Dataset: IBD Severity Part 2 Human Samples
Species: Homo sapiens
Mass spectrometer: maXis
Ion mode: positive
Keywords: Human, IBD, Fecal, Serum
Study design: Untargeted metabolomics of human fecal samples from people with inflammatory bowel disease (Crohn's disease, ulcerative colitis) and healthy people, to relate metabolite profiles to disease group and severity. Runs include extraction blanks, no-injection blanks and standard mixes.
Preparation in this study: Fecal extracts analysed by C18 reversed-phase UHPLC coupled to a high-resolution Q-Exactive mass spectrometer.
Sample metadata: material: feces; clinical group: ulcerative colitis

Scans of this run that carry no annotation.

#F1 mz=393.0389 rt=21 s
m/z 110.977 (5) 138.970 (12) 156.981 (100) 157.984 (4) 174.992 (97) 175.994 (5) 193.002 (69) 211.013 (9) 275.008 (23) 293.017 (8).

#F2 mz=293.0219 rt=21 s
m/z 86.097 (19) 87.032 (20) 88.039 (17) 96.045 (9) 97.028 (18) 98.097 (17) 112.039 (12) 127.039 (11) 128.107 (27) 138.055 (20) 143.058 (13) 144.958 (9) 161.068 (20) 164.109 (15) 168.101 (9) 170.118 (11) 210.112 (12) 212.129 (36) 230.139 (100) 231.140 (12) 258.135 (20) 276.144 (11).

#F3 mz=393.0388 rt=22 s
m/z 110.976 (6) 128.986 (7) 137.046 (9) 138.970 (8) 156.981 (91) 157.986 (7) 174.992 (100) 193.003 (68) 211.011 (14) 275.007 (23) 293.018 (8).

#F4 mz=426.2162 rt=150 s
m/z 70.066 (10) 84.045 (10) 102.055 (10) 116.071 (16) 129.102 (10) 136.074 (10) 147.113 (27) 181.060 (16) 199.073 (8) 200.073 (7) 217.082 (47) 226.160 (12) 237.125 (18) 238.128 (8) 244.166 (100) 245.078 (21) 245.169 (17) 264.119 (8) 265.118 (15) 341.147 (12) 343.234 (13) 389.176 (9).

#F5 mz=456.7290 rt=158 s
m/z 70.065 (15) 84.083 (8) 86.097 (16) 87.056 (6) 116.070 (100) 129.106 (13) 184.113 (8) 196.070 (6) 199.110 (5) 212.104 (19) 244.126 (7) 263.118 (6) 280.164 (7) 292.090 (7) 303.117 (7) 309.125 (7) 320.141 (6) 325.185 (7) 334.137 (11) 342.652 (11) 359.156 (12) 455.191 (9).

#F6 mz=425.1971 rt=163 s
m/z 91.055 (10) 116.073 (12) 120.082 (33) 130.062 (10) 132.082 (10) 133.086 (12) 136.077 (16) 144.082 (9) 162.089 (25) 168.085 (8) 198.088 (18) 204.104 (8) 246.114 (19) 247.109 (9) 263.140 (21) 264.124 (100) 265.131 (21) 292.119 (8) 341.148 (49) 342.147 (19) 389.170 (49) 390.168 (8).

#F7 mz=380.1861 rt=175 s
m/z 70.065 (8) 72.081 (29) 85.043 (5) 98.024 (7) 110.073 (6) 120.081 (57) 121.090 (4) 124.075 (12) 127.087 (43) 142.087 (77) 143.089 (11) 166.086 (17) 170.080 (12) 180.104 (5) 187.108 (100) 188.109 (8) 274.739 (4) 361.877 (5).

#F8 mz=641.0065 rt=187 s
m/z 602.034 (100) 622.022 (46).

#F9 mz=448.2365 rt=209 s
m/z 86.093 (5) 120.080 (100) 129.102 (28) 144.126 (5) 169.022 (6) 218.099 (7) 229.157 (12) 230.161 (7) 245.077 (12) 276.173 (6) 354.213 (5) 370.842 (6).

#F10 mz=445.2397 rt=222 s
m/z 72.080 (17) 137.060 (100) 138.064 (7) 138.090 (5) 140.070 (5) 179.069 (31) 180.052 (5) 180.076 (6) 250.146 (80) 251.151 (10) 267.170 (41).

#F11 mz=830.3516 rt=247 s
m/z 180.102 (52) 303.172 (100) 304.171 (13) 403.096 (14) 528.175 (25) 529.184 (7).

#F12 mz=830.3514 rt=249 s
m/z 180.103 (58) 181.104 (8) 303.170 (100) 304.175 (22) 305.176 (7) 391.094 (6) 403.094 (9) 404.097 (5) 528.179 (31) 529.188 (5) 530.184 (5).
